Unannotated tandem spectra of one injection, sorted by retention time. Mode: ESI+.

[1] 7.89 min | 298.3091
| m/z | rel. int. |
|---|---|
| 95.0865 | 13 |
| 167.1453 | 17 |
| 195.1737 | 8 |
| 256.2600 | 10 |
| 257.2401 | 8 |
| 298.3066 | 100 |

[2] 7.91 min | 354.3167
| m/z | rel. int. |
|---|---|
| 77.0040 | 3 |
| 95.0191 | 3 |
| 99.0642 | 3 |
| 111.1173 | 3 |
| 117.0767 | 3 |
| 131.0881 | 4 |
| 139.1489 | 3 |
| 151.0107 | 3 |
| 151.1528 | 3 |
| 167.9751 | 3 |
| 313.2894 | 8 |
| 331.3022 | 90 |
| 332.3058 | 29 |
| 333.3111 | 5 |
| 349.3160 | 4 |
| 350.3122 | 4 |
| 354.3177 | 100 |

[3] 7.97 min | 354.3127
| m/z | rel. int. |
|---|---|
| 83.0821 | 4 |
| 97.0468 | 7 |
| 113.0762 | 5 |
| 113.1317 | 5 |
| 117.0769 | 8 |
| 118.0770 | 4 |
| 131.0929 | 17 |
| 139.1504 | 5 |
| 147.0863 | 7 |
| 167.1768 | 5 |
| 175.1509 | 4 |
| 222.0523 | 6 |
| 226.2050 | 5 |
| 267.2394 | 6 |
| 313.2914 | 17 |
| 314.3001 | 5 |
| 329.2913 | 7 |
| 331.2636 | 5 |
| 331.3031 | 100 |
| 332.3057 | 35 |
| 333.3020 | 7 |
| 349.3127 | 16 |

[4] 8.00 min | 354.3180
| m/z | rel. int. |
|---|---|
| 75.0316 | 4 |
| 95.0148 | 5 |
| 97.0413 | 5 |
| 97.1025 | 6 |
| 99.0619 | 11 |
| 113.0796 | 5 |
| 115.0744 | 5 |
| 117.0731 | 8 |
| 118.0673 | 4 |
| 131.0859 | 7 |
| 132.0883 | 4 |
| 141.1077 | 4 |
| 148.0832 | 4 |
| 175.1311 | 4 |
| 311.2614 | 5 |
| 313.2963 | 19 |
| 314.3375 | 4 |
| 331.3006 | 100 |
| 332.3103 | 15 |
| 333.2976 | 8 |
| 349.3127 | 16 |
| 354.3179 | 98 |

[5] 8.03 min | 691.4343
| m/z | rel. int. |
|---|---|
| 125.0837 | 4 |
| 137.1084 | 5 |
| 165.0331 | 4 |
| 175.1338 | 5 |
| 177.1157 | 4 |
| 179.1352 | 6 |
| 207.9418 | 4 |
| 209.0836 | 6 |
| 227.1244 | 8 |
| 323.1494 | 4 |
| 326.1718 | 4 |
| 367.1872 | 4 |
| 379.2160 | 4 |
| 415.2381 | 4 |
| 435.1949 | 9 |
| 437.2032 | 5 |
| 483.3550 | 9 |
| 503.3413 | 4 |
| 612.4296 | 4 |
| 689.4483 | 6 |
| 689.4872 | 8 |
| 691.4396 | 100 |

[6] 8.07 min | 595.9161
| m/z | rel. int. |
|---|---|
| 89.0599 | 33 |
| 97.0997 | 30 |
| 117.0888 | 17 |
| 133.0846 | 49 |
| 177.1111 | 47 |
| 221.1390 | 27 |
| 276.1516 | 17 |
| 283.1650 | 17 |
| 298.1669 | 15 |
| 333.1917 | 28 |
| 377.2130 | 34 |
| 421.2333 | 14 |
| 449.3272 | 21 |
| 584.9278 | 27 |
| 585.4308 | 28 |
| 585.9362 | 16 |
| 587.4065 | 33 |
| 587.9034 | 18 |
| 593.4415 | 19 |
| 593.9383 | 27 |
| 594.4109 | 14 |
| 595.9232 | 100 |

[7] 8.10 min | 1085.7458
| m/z | rel. int. |
|---|---|
| 117.0899 | 2 |
| 177.1156 | 1 |
| 196.1331 | 2 |
| 197.1134 | 1 |
| 221.1277 | 2 |
| 224.0279 | 1 |
| 231.1638 | 2 |
| 267.1788 | 2 |
| 309.1936 | 2 |
| 455.3473 | 2 |
| 580.3155 | 1 |
| 661.4490 | 1 |
| 861.4772 | 1 |
| 953.5131 | 1 |
| 995.6348 | 1 |
| 1064.7307 | 1 |
| 1081.7051 | 2 |
| 1081.7969 | 5 |
| 1082.7073 | 1 |
| 1082.7979 | 3 |
| 1083.7659 | 3 |
| 1085.7487 | 100 |

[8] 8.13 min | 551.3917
| m/z | rel. int. |
|---|---|
| 109.0000 | 11 |
| 115.1102 | 17 |
| 117.0985 | 12 |
| 133.0875 | 35 |
| 134.0875 | 10 |
| 141.1612 | 25 |
| 169.1030 | 12 |
| 178.1215 | 11 |
| 179.1277 | 10 |
| 183.2147 | 11 |
| 195.1252 | 12 |
| 217.1008 | 11 |
| 325.1075 | 10 |
| 341.3461 | 12 |
| 378.2090 | 15 |
| 413.2888 | 13 |
| 417.7360 | 13 |
| 419.2182 | 16 |
| 430.1883 | 10 |
| 457.2993 | 13 |
| 549.3987 | 26 |
| 551.3896 | 100 |

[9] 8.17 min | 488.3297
| m/z | rel. int. |
|---|---|
| 121.0624 | 21 |
| 133.0879 | 71 |
| 183.2168 | 34 |
| 233.1120 | 27 |
| 239.0869 | 23 |
| 253.2914 | 29 |
| 265.1560 | 19 |
| 290.1699 | 18 |
| 339.1120 | 18 |
| 351.6968 | 22 |
| 376.2101 | 21 |
| 377.2082 | 19 |
| 385.2585 | 22 |
| 419.2256 | 22 |
| 421.2337 | 41 |
| 440.8339 | 21 |
| 449.1728 | 19 |
| 452.4501 | 33 |
| 481.2654 | 29 |
| 485.3299 | 22 |
| 486.3474 | 21 |
| 488.3264 | 100 |

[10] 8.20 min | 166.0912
| m/z | rel. int. |
|---|---|
| 124.0850 | 100 |
| 125.0693 | 45 |

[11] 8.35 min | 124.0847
| m/z | rel. int. |
|---|---|
| 83.0608 | 2 |
| 100.0635 | 1 |
| 124.0856 | 100 |

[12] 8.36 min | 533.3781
| m/z | rel. int. |
|---|---|
| 93.0672 | 8 |
| 104.9984 | 7 |
| 124.0855 | 10 |
| 177.1117 | 11 |
| 252.2686 | 7 |
| 279.1511 | 10 |
| 311.1378 | 6 |
| 341.3351 | 9 |
| 426.7821 | 3 |
| 459.2002 | 5 |
| 513.4604 | 4 |
| 530.2200 | 5 |
| 531.2062 | 9 |
| 531.3610 | 6 |
| 531.3940 | 7 |
| 531.4330 | 6 |
| 533.3791 | 100 |

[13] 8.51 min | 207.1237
| m/z | rel. int. |
|---|---|
| 104.0453 | 9 |
| 124.0851 | 8 |
| 125.0689 | 6 |
| 164.1040 | 5 |
| 165.1159 | 61 |
| 166.0935 | 12 |
| 178.1221 | 15 |
| 192.0647 | 9 |
| 207.1218 | 100 |

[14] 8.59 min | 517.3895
| m/z | rel. int. |
|---|---|
| 135.1128 | 3 |
| 169.0317 | 9 |
| 171.0483 | 8 |
| 200.8769 | 6 |
| 205.1593 | 6 |
| 211.1324 | 6 |
| 212.1393 | 7 |
| 233.0178 | 5 |
| 233.1123 | 79 |
| 235.1291 | 9 |
| 251.1274 | 6 |
| 262.1456 | 7 |
| 293.1976 | 6 |
| 299.8044 | 8 |
| 319.9843 | 2 |
| 372.2673 | 6 |
| 443.2070 | 4 |
| 491.4295 | 4 |
| 515.2827 | 4 |
| 515.3945 | 10 |
| 517.3955 | 100 |

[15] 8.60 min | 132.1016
| m/z | rel. int. |
|---|---|
| 86.0956 | 47 |
| 86.5687 | 3 |
| 121.9641 | 10 |
| 132.0997 | 100 |

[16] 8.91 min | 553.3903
| m/z | rel. int. |
|---|---|
| 128.0865 | 5 |
| 176.0921 | 3 |
| 177.0888 | 4 |
| 190.8954 | 4 |
| 195.1463 | 5 |
| 201.0764 | 3 |
| 209.0859 | 3 |
| 262.2481 | 2 |
| 263.1891 | 4 |
| 263.2583 | 3 |
| 264.1964 | 3 |
| 274.0901 | 4 |
| 284.8180 | 3 |
| 309.1734 | 3 |
| 313.1865 | 25 |
| 314.1858 | 17 |
| 411.3304 | 3 |
| 534.4769 | 5 |
| 535.5145 | 3 |
| 550.6561 | 4 |
| 551.3960 | 3 |
| 553.3945 | 100 |

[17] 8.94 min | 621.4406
| m/z | rel. int. |
|---|---|
| 225.9307 | 39 |
| 227.9227 | 36 |
| 245.9397 | 32 |
| 246.9179 | 40 |
| 247.9433 | 34 |
| 269.9405 | 68 |
| 274.9292 | 33 |
| 289.9448 | 42 |
| 290.9278 | 54 |
| 291.9378 | 43 |
| 309.9517 | 38 |
| 329.9801 | 30 |
| 373.9669 | 41 |
| 393.9795 | 34 |
| 415.9865 | 31 |
| 416.9740 | 33 |
| 455.9848 | 37 |
| 475.9965 | 69 |
| 477.9933 | 39 |
| 540.0178 | 100 |
| 558.0113 | 37 |
| 619.4497 | 30 |

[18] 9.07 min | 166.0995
| m/z | rel. int. |
|---|---|
| 98.9192 | 1 |
| 124.0869 | 16 |
| 124.1612 | 2 |
| 125.0932 | 7 |
| 166.0979 | 100 |

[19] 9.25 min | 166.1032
| m/z | rel. int. |
|---|---|
| 107.0616 | 17 |
| 124.0866 | 100 |
| 125.0683 | 27 |

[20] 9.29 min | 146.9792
| m/z | rel. int. |
|---|---|
| 104.0451 | 37 |
| 105.0500 | 14 |
| 123.9645 | 100 |
| 146.9820 | 26 |

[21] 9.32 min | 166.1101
| m/z | rel. int. |
|---|---|
| 80.9474 | 19 |
| 124.0860 | 100 |
| 125.0734 | 35 |
| 125.0858 | 38 |
| 150.0645 | 22 |

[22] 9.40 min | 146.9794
| m/z | rel. int. |
|---|---|
| 104.0472 | 14 |
| 121.9709 | 13 |
| 123.9660 | 37 |
| 130.0240 | 15 |
| 133.9587 | 8 |
| 146.9799 | 100 |

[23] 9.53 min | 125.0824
| m/z | rel. int. |
|---|---|
| 83.0608 | 6 |
| 125.0856 | 100 |

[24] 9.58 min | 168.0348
| m/z | rel. int. |
|---|---|
| 125.0707 | 13 |
| 125.0864 | 18 |
| 126.0745 | 8 |
| 150.0961 | 19 |
| 151.0042 | 35 |
| 152.0034 | 20 |
| 168.0377 | 100 |

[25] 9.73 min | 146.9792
| m/z | rel. int. |
|---|---|
| 104.0479 | 43 |
| 122.9618 | 13 |
| 123.9636 | 100 |
| 124.9666 | 12 |
| 130.0264 | 14 |
| 146.9799 | 81 |

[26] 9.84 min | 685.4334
| m/z | rel. int. |
|---|---|
| 113.0525 | 1 |
| 115.0809 | 1 |
| 184.8850 | 1 |
| 281.1702 | 1 |
| 328.0845 | 1 |
| 335.9437 | 1 |
| 347.1772 | 1 |
| 381.1963 | 1 |
| 395.1389 | 1 |
| 439.1987 | 1 |
| 441.2008 | 1 |
| 497.2599 | 1 |
| 508.0636 | 1 |
| 518.0605 | 1 |
| 552.8828 | 1 |
| 553.3163 | 1 |
| 607.3996 | 1 |
| 665.4568 | 2 |
| 683.0267 | 1 |
| 683.3527 | 1 |
| 683.5582 | 1 |
| 685.4277 | 100 |

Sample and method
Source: Homo sapiens
Acquired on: maXis
Preparation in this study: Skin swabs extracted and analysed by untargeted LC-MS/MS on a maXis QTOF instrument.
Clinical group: healthy
Material: skin swab
Title: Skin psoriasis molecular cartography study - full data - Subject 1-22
